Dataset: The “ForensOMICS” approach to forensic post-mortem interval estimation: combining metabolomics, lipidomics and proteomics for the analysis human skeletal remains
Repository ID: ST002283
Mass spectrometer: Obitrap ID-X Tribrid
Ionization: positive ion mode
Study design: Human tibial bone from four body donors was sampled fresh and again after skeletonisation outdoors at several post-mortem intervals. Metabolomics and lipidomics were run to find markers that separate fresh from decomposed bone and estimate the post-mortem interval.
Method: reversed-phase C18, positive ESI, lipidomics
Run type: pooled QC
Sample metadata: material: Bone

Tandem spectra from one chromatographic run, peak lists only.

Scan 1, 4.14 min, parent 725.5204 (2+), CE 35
      m/z Abundance
  133.086      1000
  173.456       507
  173.465       417
  177.112       428
  221.138       318
  231.170       260
  232.173       150
  265.165       109
  341.340       147
  353.216       120
  385.367       113
  450.375       135
  567.455       159
  652.546       111
  680.539       297
  717.008       125
  725.516       143
 1212.867       154

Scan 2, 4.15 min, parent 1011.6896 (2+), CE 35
      m/z Abundance
  168.544        87
  173.457      1000
  173.466       238
  181.220        95
  185.990        90
  265.409       104
  278.567        99
  290.354       116
  690.506       115
  862.559       116
  955.016       116
 1011.689       509
 1094.139       112
 1354.800       126

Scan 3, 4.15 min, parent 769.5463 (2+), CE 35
      m/z Abundance
  133.086      1000
  147.353       107
  147.364       149
  147.374        91
  173.456       215
  173.465       140
  177.112       453
  199.125       133
  221.138       281
  309.190        88
  341.340       161
  385.368       135
  761.533       164
  769.546       173
  960.592        77
 1092.674        79
 1257.899        94
 1301.933        90

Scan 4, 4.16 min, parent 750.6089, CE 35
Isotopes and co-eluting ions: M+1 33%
      m/z Abundance
   86.096       579
  185.165       101
  186.148        63
  213.160        71
  227.175        74
  231.170      1000
  344.255       128
  362.305        60
  413.277        52
  447.395       491
  475.390       612
  492.416        64
  493.400       155
  574.457        70
  592.468       425
  606.485       220
  677.558       167
  705.553       420

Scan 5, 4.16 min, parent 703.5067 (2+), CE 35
      m/z Abundance
  133.086       375
  173.454       204
  173.463      1000
  177.112       222
  184.073       619
  185.165       126
  231.170       831
  344.253        95
  362.305       124
  404.490        98
  447.394       535
  475.390       587
  592.468       299
  606.481       197
  677.555       229
  705.506       652
 1092.137       107
 1213.437       120

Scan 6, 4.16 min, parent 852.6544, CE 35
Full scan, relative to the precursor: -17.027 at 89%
      m/z Abundance
  130.972       688
  134.018       597
  182.895       704
  205.158       785
  273.302      1000
  313.933       868
  325.094       786
  442.538       780
  505.725       904
  521.120       932
  618.948       980

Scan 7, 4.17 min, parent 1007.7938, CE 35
      m/z Abundance
  104.894       508
  126.149       652
  181.995       741
  211.035       750
  245.902       827
  285.746       850
  379.926       847
  379.957       919
  393.338       778
  453.172      1000
  460.421       973
  477.701       886
  640.007       871

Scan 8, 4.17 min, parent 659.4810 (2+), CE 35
      m/z Abundance
  133.085       113
  147.340        83
  147.349       138
  147.359       246
  147.369       113
  147.388        69
  150.776        71
  173.455       193
  173.464       309
  210.883        79
  233.643        72
  254.847        73
  406.229        90
  615.625        69
  647.400        73
  662.470      1000
  751.837        71
  789.455        78

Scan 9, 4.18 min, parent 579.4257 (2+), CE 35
      m/z Abundance
  117.091        66
  131.070        79
  133.086      1000
  165.749        65
  173.461       663
  177.112       394
  199.125       104
  221.138       268
  283.176       161
  313.311       120
  353.217       112
  357.337        77
  550.905        69
  679.410        92
  723.436       110
  740.471        72
  832.631       105
  920.695        81

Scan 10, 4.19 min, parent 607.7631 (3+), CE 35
      m/z Abundance
  147.340       184
  147.350       221
  147.359       519
  147.369       160
  173.461      1000
  177.112       909
  199.125       213
  221.138       501
  309.191       166
  341.341       271
  385.369       231
  561.253       158
  591.363       170
  653.418       146
  655.514       161
  709.900       151
  791.563       185
 1168.843       285

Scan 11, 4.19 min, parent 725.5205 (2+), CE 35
      m/z Abundance
  131.070        94
  133.086      1000
  155.099        83
  173.456       277
  173.465       257
  177.112       448
  199.124       116
  221.138       255
  231.170        90
  341.342       108
  385.368       133
  725.518       132
  811.491        93
  916.563        98
 1004.622        84
 1080.795        91
 1124.831        97
 1257.907        88

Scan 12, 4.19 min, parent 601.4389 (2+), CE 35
      m/z Abundance
  117.091       142
  124.080        87
  133.086       994
  134.089       202
  160.692        95
  173.462      1000
  177.112       412
  216.134       101
  221.139       207
  221.640        99
  234.145       344
  243.653       112
  270.405       101
  525.472        94
  584.475       113
  947.663       104
  965.721       147
  993.956       100

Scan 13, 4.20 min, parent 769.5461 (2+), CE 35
      m/z Abundance
  133.085       342
  171.478        72
  173.460      1000
  177.112       283
  197.110        71
  219.122        80
  221.138       186
  252.871        68
  264.205        75
  270.340        66
  279.582        83
  300.169        63
  307.999        71
  454.743        75
  616.191        82
  635.013        79
  697.559        77
 1099.982       101

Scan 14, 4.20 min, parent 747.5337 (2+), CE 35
      m/z Abundance
  133.086      1000
  147.344       160
  147.353       330
  147.364       240
  147.373       132
  147.383       140
  173.454       200
  173.463       627
  175.096       122
  177.112       318
  199.253       104
  208.062       113
  224.795       110
  246.475       108
  249.040       105
  250.354       109
  387.445       118
 1150.434       146

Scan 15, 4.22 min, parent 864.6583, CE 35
      m/z Abundance
   98.013       311
  108.024       386
  116.954       402
  133.085      1000
  143.957       399
  177.112       527
  209.795       466
  243.131       432
  383.920       562
  402.967       461
  415.838       417
  479.561       449
  532.456       452
  549.667       457
  679.409       506
  815.756       453

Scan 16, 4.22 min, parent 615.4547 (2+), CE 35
      m/z Abundance
  133.086        14
  173.453        10
  173.462        36
  317.209        17
  335.219       166
  617.474      1000

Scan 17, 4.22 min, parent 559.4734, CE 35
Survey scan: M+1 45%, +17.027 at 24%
      m/z Abundance
   81.070       748
   83.085       692
   89.060      1000
   95.085       353
   97.101       452
  109.101       562
  121.101       543
  133.086       521
  135.117       396
  151.111       623
  265.252       544
  277.216       750
  281.741       404
  295.226       512
  489.728       347
  559.472       943

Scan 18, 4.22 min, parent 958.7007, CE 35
      m/z Abundance
  129.892        45
  406.141        73
  601.095        63
  958.702      1000

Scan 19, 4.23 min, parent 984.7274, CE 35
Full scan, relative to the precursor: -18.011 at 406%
      m/z Abundance
  147.046       101
  153.090        88
  270.323        93
  270.869       134
  398.227       102
  442.276       110
  458.683       107
  470.712       111
  497.076       104
  618.294       123
  717.759       117
  984.717      1000

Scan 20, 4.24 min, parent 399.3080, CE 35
      m/z Abundance
   75.992        63
   82.909        61
  101.059        64
  114.114        54
  251.754        63
  288.323        59
  293.901        65
  296.294        93
  316.308        59
  334.999        75
  381.765        58
  399.309      1000

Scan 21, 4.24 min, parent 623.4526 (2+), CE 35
      m/z Abundance
  117.091       125
  131.070        88
  133.086      1000
  134.089       118
  173.460       712
  177.112       488
  199.125       135
  221.138       259
  309.190        78
  313.309       115
  314.313        90
  357.336        88
  394.810        67
  671.833        70
  828.508        88
 1009.742        94
 1022.249        68
 1053.766        86

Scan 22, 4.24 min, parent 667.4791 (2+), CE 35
      m/z Abundance
  133.086      1000
  147.359       164
  173.455       176
  173.465       197
  177.112       486
  199.125        95
  221.138       265
  283.175        76
  313.310        91
  339.289        88
  353.217       107
  357.337       111
  546.837       105
  667.479       112
  784.489       124
  872.536        81
 1052.765       103
 1053.764        98

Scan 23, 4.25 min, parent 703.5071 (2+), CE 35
      m/z Abundance
  133.081       140
  133.086       957
  173.454       352
  173.463      1000
  177.112       342
  221.138       147
  265.164        99
  271.240       100
  289.901       106
  316.000        97
  318.301       123
  370.464       126
  384.317       120
  385.369       114
  446.775       103
  563.531       128
 1124.819       141
 1147.460       134

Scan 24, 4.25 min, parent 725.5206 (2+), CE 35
      m/z Abundance
  125.114        65
  133.086       412
  135.983        67
  166.185        65
  173.457      1000
  173.467       201
  177.112       171
  188.978        98
  208.291        88
  221.138        92
  254.223        77
  261.326        86
  376.074        86
  434.593       100
  454.144        83
  534.783       101

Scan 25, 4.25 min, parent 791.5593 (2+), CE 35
      m/z Abundance
  133.086       299
  153.477        72
  154.708        74
  168.190        69
  173.461      1000
  177.112       168
  195.992        70
  202.970        72
  205.906        78
  221.137       132
  344.237       106
  773.784        87
  816.686        91
  834.549       100
  841.973        93
  867.833       107
 1329.006        96

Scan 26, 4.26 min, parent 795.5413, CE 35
      m/z Abundance
  111.121        28
  120.938        31
  122.085        46
  206.211        53
  283.245        56
  309.674        47
  394.887        53
  795.544      1000

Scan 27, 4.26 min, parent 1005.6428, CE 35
      m/z Abundance
   98.045       395
  131.092       524
  131.171       506
  132.929       622
  133.086       696
  136.075       561
  143.086       504
  159.091       903
  284.686       751
  362.888       734
  463.316       707
  483.173       744
  483.395       754
  493.379      1000
  977.645       850

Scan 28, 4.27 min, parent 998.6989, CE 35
      m/z Abundance
  109.973        28
  115.943        27
  121.845        34
  123.894        42
  196.121        43
  301.747        49
  450.078        47
  490.881        48
  499.170        46
  527.445        50
  556.354        46
  687.977        48
  829.550        50
  959.115        53
  973.008        56
  998.701      1000

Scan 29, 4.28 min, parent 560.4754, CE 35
      m/z Abundance
  173.116       338
  177.161       380
  179.849       434
  210.157       363
  231.087       374
  264.268       409
  288.921       953
  356.848       457
  424.836      1000
  428.771       434
  446.826       382
  560.474       982

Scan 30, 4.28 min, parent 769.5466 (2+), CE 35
      m/z Abundance
  131.070        73
  133.086      1000
  173.459       525
  175.096        72
  177.112       396
  221.138       285
  243.149        78
  341.340        87
  385.368       132
  569.902        78
  761.538        88
  769.544       124
  772.610        86
  872.536       115
  948.730        76
 1004.610        77
 1168.848        91
 1212.875        93

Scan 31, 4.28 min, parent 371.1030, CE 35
      m/z Abundance
   73.047       678
   89.059      1000
   91.057       823
   98.901       403
  101.060       744
  111.044       775
  129.054       477
  133.085       457
  147.065       689
  178.811       404
  256.852       453
  332.978       418
  355.069       609

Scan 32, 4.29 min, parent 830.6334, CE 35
      m/z Abundance
   89.059       676
  117.099       606
  121.849       567
  133.086       755
  184.073       729
  199.039       776
  247.214       872
  248.094       768
  258.734       908
  289.147       843
  499.504      1000

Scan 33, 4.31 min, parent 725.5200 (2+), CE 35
      m/z Abundance
  133.086      1000
  134.089        94
  173.457       500
  173.466       116
  177.112       516
  221.138       148
  265.164        97
  341.342       167
  353.215        94
  385.369       103
  397.243        80
  717.509       140
  725.517       162
  916.568        94
  960.597       107
 1036.771        88
 1169.844       117
 1212.868       108

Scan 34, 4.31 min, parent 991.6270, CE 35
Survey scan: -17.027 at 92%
      m/z Abundance
  110.069       295
  136.075       346
  141.840       362
  159.091       458
  173.036       395
  219.001       425
  223.168       497
  274.318       444
  282.782       447
  283.722       488
  451.368      1000
  479.363       915
  642.423       631
  963.629       671
  977.639       495

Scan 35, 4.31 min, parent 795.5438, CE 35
      m/z Abundance
   90.973        59
   91.919        58
   93.958        71
  117.967        83
  134.061        75
  158.193       113
  173.146        99
  210.806        99
  231.044        96
  262.858       101
  283.971        99
  325.361       113
  388.823       138
  556.954       109
  574.610       129
  648.968       116
  688.132       118
  795.544      1000

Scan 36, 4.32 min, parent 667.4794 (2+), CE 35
      m/z Abundance
  133.086      1000
  147.351        81
  147.361       147
  173.460       331
  175.096        96
  177.112       442
  199.125       126
  221.138       289
  229.651        74
  265.164        88
  309.190        73
  313.310       139
  353.217       111
  615.497        86
  916.568        87
 1052.769        73
 1140.811        77
 1185.853        74

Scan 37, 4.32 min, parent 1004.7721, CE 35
      m/z Abundance
  109.965       532
  171.075       768
  181.856       714
  288.011       870
  376.766      1000
  480.427       981
  736.115       947

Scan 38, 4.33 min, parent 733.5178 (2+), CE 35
      m/z Abundance
  133.086       996
  134.089       143
  173.455       702
  173.464      1000
  177.112       391
  178.115       130
  184.073       153
  189.883       125
  199.125       168
  221.138       298
  229.225       126
  262.696       135
  357.336       215
  443.233       137
  554.266       149
  881.906       163
 1186.859       190
 1289.605       172

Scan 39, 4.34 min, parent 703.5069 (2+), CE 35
      m/z Abundance
  127.631        63
  131.070        94
  133.086       635
  134.664        71
  167.586        76
  173.458      1000
  177.112       253
  177.478        76
  178.556        71
  185.890        72
  190.565        83
  380.876        96
  492.520        87
  510.499        95
  640.764        86
  703.505       110
 1051.833       110
 1394.995       118

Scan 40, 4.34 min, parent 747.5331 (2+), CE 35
      m/z Abundance
  131.070        68
  133.086      1000
  134.089        55
  141.757        60
  173.460       879
  177.112       335
  206.642        78
  219.308        67
  221.138       149
  240.881        63
  252.485        65
  286.617        71
  341.341       102
  747.535       146
  769.358        85
 1048.634       101
 1116.967        89
 1136.193        81

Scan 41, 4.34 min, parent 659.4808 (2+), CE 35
      m/z Abundance
  117.091       108
  133.086       967
  134.089       117
  173.458      1000
  177.112       504
  196.858       110
  221.138       387
  265.164       120
  309.192       141
  341.342       124
  442.427       103
  734.529       131
  784.487       151
  838.735       102
  925.172       111
  993.749       127
 1087.100       116
 1124.819       137

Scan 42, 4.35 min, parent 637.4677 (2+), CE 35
      m/z Abundance
  117.091       102
  133.086      1000
  147.337        96
  147.346        92
  147.357       212
  147.366       162
  147.376       107
  147.385       100
  173.455       213
  173.464       337
  177.112       378
  221.138       137
  309.190        93
  341.342       107
  485.709        84
  868.146        90
  992.741       125
 1192.396        95

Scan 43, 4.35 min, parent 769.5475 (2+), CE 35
      m/z Abundance
  131.070        91
  133.086      1000
  173.462       744
  175.096       117
  177.112       422
  199.125        96
  221.138       260
  309.190       107
  341.342       142
  385.368        93
  405.468        75
  761.534       109
  769.543       179
  916.572        83
 1169.855        76
 1212.869        75
 1213.883        87
 1345.942        86

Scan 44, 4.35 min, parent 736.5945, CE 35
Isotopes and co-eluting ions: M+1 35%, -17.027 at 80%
      m/z Abundance
   86.096       871
  199.180       152
  200.164        56
  227.175       145
  245.186      1000
  336.290        54
  358.270       130
  403.370        53
  421.379       291
  449.374       360
  466.399        56
  467.384       173
  562.458        89
  580.468       507
  608.489        79
  665.557       131
  693.553       285
  721.572        68

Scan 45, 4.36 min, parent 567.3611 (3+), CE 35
      m/z Abundance
  143.767       175
  147.343       280
  147.353       526
  147.364       483
  147.372       196
  173.454       282
  173.463      1000
  177.112       601
  199.125       297
  221.138       189
  268.819       167
  316.750       188
  362.865       270
  406.068       206
  452.785       202
  567.358       204
  781.170       246
  948.428       195

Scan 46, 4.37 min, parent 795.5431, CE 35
      m/z Abundance
   92.896        32
   94.970        26
  123.098        43
  147.044        48
  166.146        51
  221.058        54
  374.424        58
  424.025        63
  654.001        76
  729.332        65
  759.777        59
  795.543      1000

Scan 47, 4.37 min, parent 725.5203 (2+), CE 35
      m/z Abundance
  128.487        58
  133.086      1000
  165.151        71
  173.461       848
  177.112       390
  199.124        98
  206.427        65
  207.138        69
  221.138       159
  243.151        82
  247.015        74
  265.164       111
  379.262        84
  436.712        85
  767.462       114
  828.032       101
 1053.279        97
 1168.846       108

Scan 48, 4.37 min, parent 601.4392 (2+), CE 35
      m/z Abundance
  117.091       136
  133.086      1000
  134.089       148
  173.456       741
  173.466       429
  177.112       433
  178.115       136
  216.439       109
  221.138       347
  238.781       105
  283.174       124
  313.309       131
  324.068       113
  532.808       134
  584.478       128
  785.493       134
 1004.570       137
 1081.406       134

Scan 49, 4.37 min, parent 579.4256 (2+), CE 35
      m/z Abundance
  117.091        79
  117.752        52
  133.086       871
  138.004        53
  173.457      1000
  173.466       392
  175.096        68
  177.112       353
  199.125        84
  202.266        65
  221.138       204
  309.051        77
  313.309       130
  351.095        71
  450.274       101
  526.132        73
  561.449       125
  799.105        80

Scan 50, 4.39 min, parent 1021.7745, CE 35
      m/z Abundance
  102.090       579
  117.858       614
  180.234       926
  197.894       760
  355.933      1000
  368.376       964
  951.102       956

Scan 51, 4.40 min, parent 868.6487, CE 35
      m/z Abundance
   93.922       432
   95.085       662
   96.894       479
  113.022       511
  119.941       516
  362.148       742
  514.763       880
  524.441       774
  617.959      1000
  710.488       857
  790.605       876
  830.038       808

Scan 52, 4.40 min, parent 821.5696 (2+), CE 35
      m/z Abundance
  147.338       301
  147.347       318
  147.357       770
  147.367       365
  147.377       370
  173.455       608
  173.464      1000
  175.039       240
  177.112       875
  184.073       340
  213.066       239
  238.177       239
  281.446       261
  505.351       276
  759.581       309
  781.687       313
  948.269       313
 1020.062       249

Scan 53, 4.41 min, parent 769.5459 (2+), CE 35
      m/z Abundance
  133.086      1000
  173.454       104
  173.463       588
  177.112       396
  199.125       212
  221.139       167
  269.876        99
  283.175       110
  325.541        94
  380.276       103
  532.326       103
  543.376       107
  761.536       219
  769.544       160
  896.316        92
  987.580        93
 1024.418       100
 1257.901       143

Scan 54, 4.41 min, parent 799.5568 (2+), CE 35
      m/z Abundance
  133.086      1000
  173.457       827
  173.467       263
  175.096       128
  177.112       567
  184.073       443
  199.125       147
  221.138       270
  229.651       114
  243.152        91
  283.175       109
  313.310        96
  357.337        92
  666.069        91
  799.564       810
 1272.895       113
 1316.925       125
 1361.957        95

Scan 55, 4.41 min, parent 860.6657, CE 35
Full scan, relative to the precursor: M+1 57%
      m/z Abundance
  133.086       329
  135.015        60
  172.149        56
  177.112       110
  227.765        64
  228.003        68
  356.005        74
  383.444        67
  441.297       602
  442.301      1000
  443.304       694
  517.578        84
  544.546        92
  674.407        77
  763.675        95
  793.185        74
  829.807        99
  844.644       192

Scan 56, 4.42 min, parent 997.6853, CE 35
      m/z Abundance
  113.033        30
  121.109        32
  128.068        26
  133.086        56
  146.058        35
  159.178        32
  161.071        32
  222.069        36
  269.096        41
  564.739        37
  675.562        51
  693.004        44
  909.607        52
  997.699      1000

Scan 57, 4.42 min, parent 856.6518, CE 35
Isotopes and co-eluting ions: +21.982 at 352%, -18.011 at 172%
      m/z Abundance
   95.085       665
   98.112       505
  218.115       727
  222.815       805
  235.990       811
  301.856       800
  310.780       764
  327.284       863
  384.393       875
  548.207      1000
  581.366       901
  700.765       808
  739.447       935
  807.520       958
  854.750       833

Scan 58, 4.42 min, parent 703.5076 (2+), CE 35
      m/z Abundance
  131.070        75
  133.086      1000
  134.089        71
  173.459       438
  177.112       433
  199.125       167
  221.138       328
  309.190        78
  341.341       113
  353.218        95
  385.368        70
  686.510        98
  695.495       112
  872.542        83
 1080.795        72
 1124.822        82
 1125.821        69
 1169.853        73

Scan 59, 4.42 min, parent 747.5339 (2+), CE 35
      m/z Abundance
  133.086      1000
  173.456       263
  173.465       203
  177.112       417
  199.125       111
  221.138       308
  283.175        94
  297.316       120
  309.190       114
  341.341       156
  353.217       103
  730.538        85
  739.519       152
  747.543       252
 1092.672        90
 1168.851        92
 1169.847        92
 1257.902        87

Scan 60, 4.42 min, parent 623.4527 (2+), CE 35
      m/z Abundance
  117.091       149
  133.086      1000
  173.463       496
  177.112       500
  199.125       127
  221.138       281
  265.165        95
  283.174        95
  313.310       182
  357.337       118
  561.452       101
  723.442       103
  740.461       125
  784.486        88
  828.516       123
  964.708       128
  965.721        94
 1008.739       123

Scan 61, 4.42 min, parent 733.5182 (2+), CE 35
      m/z Abundance
  133.086      1000
  147.340        86
  147.359       154
  147.370        77
  173.457       276
  173.466        92
  175.096       101
  177.112       557
  199.125        76
  221.138       185
  243.152       102
  283.175        81
  313.310       161
  353.217        95
  725.506       124
  855.511        84
 1141.815        88
 1229.874        76

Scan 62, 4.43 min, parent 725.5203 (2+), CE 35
      m/z Abundance
  133.086      1000
  173.458       610
  173.467       111
  177.112       491
  199.125        93
  221.138       252
  341.342       136
  385.368       112
  717.507       140
  725.517       116
 1036.774       102
 1081.799       104
 1124.824       162
 1125.825        85
 1168.852        96
 1169.850        98
 1213.869        88
 1257.922        94

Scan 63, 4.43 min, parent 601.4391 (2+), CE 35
      m/z Abundance
  117.091       120
  133.086      1000
  134.089       155
  147.345        84
  147.354       192
  147.364       118
  147.374        93
  173.455       145
  173.464       259
  177.112       414
  178.115       113
  199.125       150
  221.138       194
  221.639        95
  584.477       221
  593.427        90
  697.440        86
  921.695       106

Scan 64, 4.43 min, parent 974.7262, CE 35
      m/z Abundance
   99.938       469
  112.974       589
  139.999       618
  222.276       875
  320.253       850
  332.099       929
  565.431       902
  693.538      1000
  732.145       894
  741.345       903
  871.297       893

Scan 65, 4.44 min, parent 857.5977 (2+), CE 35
      m/z Abundance
  173.458        43
  315.156        15
  441.297      1000
  859.608        15

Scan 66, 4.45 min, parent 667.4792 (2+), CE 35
      m/z Abundance
  133.086      1000
  173.461       998
  177.112       504
  221.138       362
  293.211       159
  294.215       205
  309.190       159
  313.309       153
  339.290       177
  357.334       126
  493.389       212
  494.802       132
  533.418       329
  615.491       119
  632.494       208
  659.466       137
  879.487       126
 1099.165       119

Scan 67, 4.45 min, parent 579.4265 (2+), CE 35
      m/z Abundance
  117.091       146
  133.086      1000
  173.456       372
  173.465       261
  177.112       521
  199.125       142
  221.138       284
  243.151        85
  283.175        76
  313.310       148
  357.336       104
  561.449       105
  635.378       101
  679.410       135
  696.433        79
  740.460       101
  811.484        87
  876.665        86

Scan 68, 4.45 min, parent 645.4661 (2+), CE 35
      m/z Abundance
  117.091       185
  122.862       102
  133.086      1000
  134.089       119
  135.456       116
  173.455       555
  173.464       771
  174.543       159
  177.112       482
  190.301       148
  200.570       130
  221.138       274
  256.862       165
  369.473       146
  387.675       136
  478.831       147
  497.403       143
  678.366       152

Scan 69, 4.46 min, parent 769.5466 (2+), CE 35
      m/z Abundance
  133.086      1000
  173.457       513
  173.467       215
  177.112       688
  221.138       282
  265.164        88
  297.315        99
  309.190        85
  341.341       139
  355.795        77
  385.368        84
  761.536       174
  769.545       233
  960.583        77
 1048.646       130
 1169.114        74
 1169.843        76
 1300.929       105

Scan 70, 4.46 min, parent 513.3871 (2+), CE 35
      m/z Abundance
  133.086      1000
  134.089        80
  173.456       292
  173.466       140
  177.112       479
  199.125       128
  221.138       270
  283.175       162
  313.310        90
  318.790        98
  327.201       197
  328.204       261
  384.236       192
  408.788        80
  496.394       141
  547.330        94
  635.383        87
  876.656        78

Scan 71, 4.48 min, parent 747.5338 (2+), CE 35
      m/z Abundance
  133.086      1000
  134.089       274
  173.457       804
  173.466       266
  177.112       547
  178.115       209
  184.073       185
  221.138       194
  222.141       108
  283.175       113
  309.189       128
  731.538       107
  740.023       111
  749.034       179
  749.537       626
  944.573       110
  962.593       130
 1258.914       137

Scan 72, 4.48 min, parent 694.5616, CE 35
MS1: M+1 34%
      m/z Abundance
   89.060       730
   95.085       296
  110.105       286
  115.108       256
  124.998       268
  133.086       527
  170.931       361
  293.211       643
  339.290       311
  531.404       625
  631.491      1000
  641.501       343

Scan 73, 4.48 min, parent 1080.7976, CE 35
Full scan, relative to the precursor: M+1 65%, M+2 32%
      m/z Abundance
  133.086      1000
  136.161       216
  153.878       205
  232.817       299
  301.733       339
  310.770       330
  344.939       317
  363.905       306
  415.062       342
  597.418       299
  607.340       341
  612.821       300
  706.199       337
  866.653       330
  912.563       392

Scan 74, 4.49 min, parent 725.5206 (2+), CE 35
      m/z Abundance
  133.086      1000
  134.089       192
  173.454       223
  173.463       849
  177.112       583
  178.116       102
  221.138       227
  243.151        76
  265.164        77
  283.175       116
  294.351        92
  727.023       161
  727.511       184
  807.255        91
  830.505        93
 1170.856       144
 1215.877       121
 1311.958        89
